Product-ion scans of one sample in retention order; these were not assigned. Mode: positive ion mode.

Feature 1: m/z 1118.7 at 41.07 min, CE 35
#1 465.4	305
#2 667.7	606
#3 716.2	368
#4 795.9	651
#5 1014.4	632
#6 1032.9	779
#7 1061.6	999
#8 1072.7	810

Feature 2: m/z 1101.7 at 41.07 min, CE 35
#1 339.3	39
#2 485.3	190
#3 486.3	77
#4 504.3	49
#5 514.2	42
#6 607.3	70
#7 619.4	32
#8 647.3	319
#9 664.7	51
#10 665.4	999
#11 745.3	33
#12 891.4	65
#13 892.3	53
#14 970.5	58
#15 988.4	35
#16 1043.4	201
#17 1083.6	318

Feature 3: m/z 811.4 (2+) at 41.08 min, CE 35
#1 666.1	202
#2 680.1	706
#3 681.0	190
#4 722.6	171
#5 728.1	80
#6 736.3	775
#7 737.0	999
#8 737.9	56
#9 787.9	139
#10 788.6	233
#11 793.1	108
#12 794.0	89
#13 1065.5	83
#14 1066.5	83
#15 1164.6	200
#16 1165.5	184
#17 1221.6	96
#18 1222.6	75

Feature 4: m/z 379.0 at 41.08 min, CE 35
#1 310.0	290
#2 311.0	999

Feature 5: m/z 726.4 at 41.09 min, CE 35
#1 319.2	133
#2 413.4	116
#3 414.2	150
#4 498.4	252
#5 563.1	504
#6 607.6	224
#7 608.3	999
#8 609.3	987
#9 610.4	157
#10 614.6	158
#11 625.2	184
#12 627.5	438
#13 628.3	405
#14 669.4	176
#15 685.1	339
#16 703.0	109
#17 707.2	345
#18 708.6	288

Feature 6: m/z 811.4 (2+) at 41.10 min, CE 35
#1 666.1	144
#2 680.1	545
#3 681.0	93
#4 722.6	126
#5 727.8	54
#6 736.6	999
#7 737.5	211
#8 788.1	233
#9 788.9	42
#10 793.6	75
#11 801.8	57
#12 994.5	49
#13 1065.6	69
#14 1164.6	168
#15 1165.6	103
#16 1166.6	44
#17 1221.6	63
#18 1222.6	51

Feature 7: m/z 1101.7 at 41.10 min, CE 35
#1 339.3	45
#2 485.3	196
#3 486.1	71
#4 504.3	37
#5 598.3	31
#6 607.2	102
#7 632.4	34
#8 647.4	231
#9 665.3	999
#10 745.4	51
#11 891.3	56
#12 892.3	81
#13 970.2	50
#14 988.4	41
#15 1043.3	159
#16 1083.7	326

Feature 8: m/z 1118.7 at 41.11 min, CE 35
#1 610.4	193
#2 620.2	623
#3 624.3	288
#4 682.8	120
#5 776.2	146
#6 826.9	431
#7 896.5	437
#8 963.0	143
#9 1013.6	148
#10 1033.4	277
#11 1091.1	187
#12 1100.7	999

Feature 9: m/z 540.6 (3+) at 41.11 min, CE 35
#1 310.5	58
#2 327.3	90
#3 360.0	41
#4 380.2	44
#5 396.3	45
#6 409.1	44
#7 422.5	79
#8 423.1	44
#9 438.8	69
#10 481.1	75
#11 484.7	95
#12 488.4	41
#13 491.2	89
#14 522.2	104
#15 523.2	212
#16 525.1	43
#17 722.8	87
#18 736.4	999

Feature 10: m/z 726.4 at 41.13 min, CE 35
#1 414.6	58
#2 473.5	215
#3 499.5	212
#4 563.1	213
#5 580.4	65
#6 607.9	105
#7 608.5	632
#8 609.4	999
#9 610.5	82
#10 613.4	134
#11 626.2	66
#12 627.3	172
#13 628.2	106
#14 685.5	196
#15 690.2	59
#16 702.9	96
#17 707.2	90
#18 708.6	316

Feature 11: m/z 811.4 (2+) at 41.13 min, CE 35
#1 665.8	81
#2 666.4	65
#3 680.1	418
#4 680.9	79
#5 722.7	125
#6 727.9	43
#7 736.6	999
#8 737.6	213
#9 788.1	197
#10 789.1	41
#11 793.1	60
#12 793.9	50
#13 1065.5	71
#14 1066.5	44
#15 1164.6	153
#16 1165.6	99
#17 1221.6	72
#18 1222.6	50

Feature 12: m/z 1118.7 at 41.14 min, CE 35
#1 532.8	379
#2 875.4	384
#3 919.6	999
#4 955.1	250
#5 1060.8	420
#6 1101.6	555

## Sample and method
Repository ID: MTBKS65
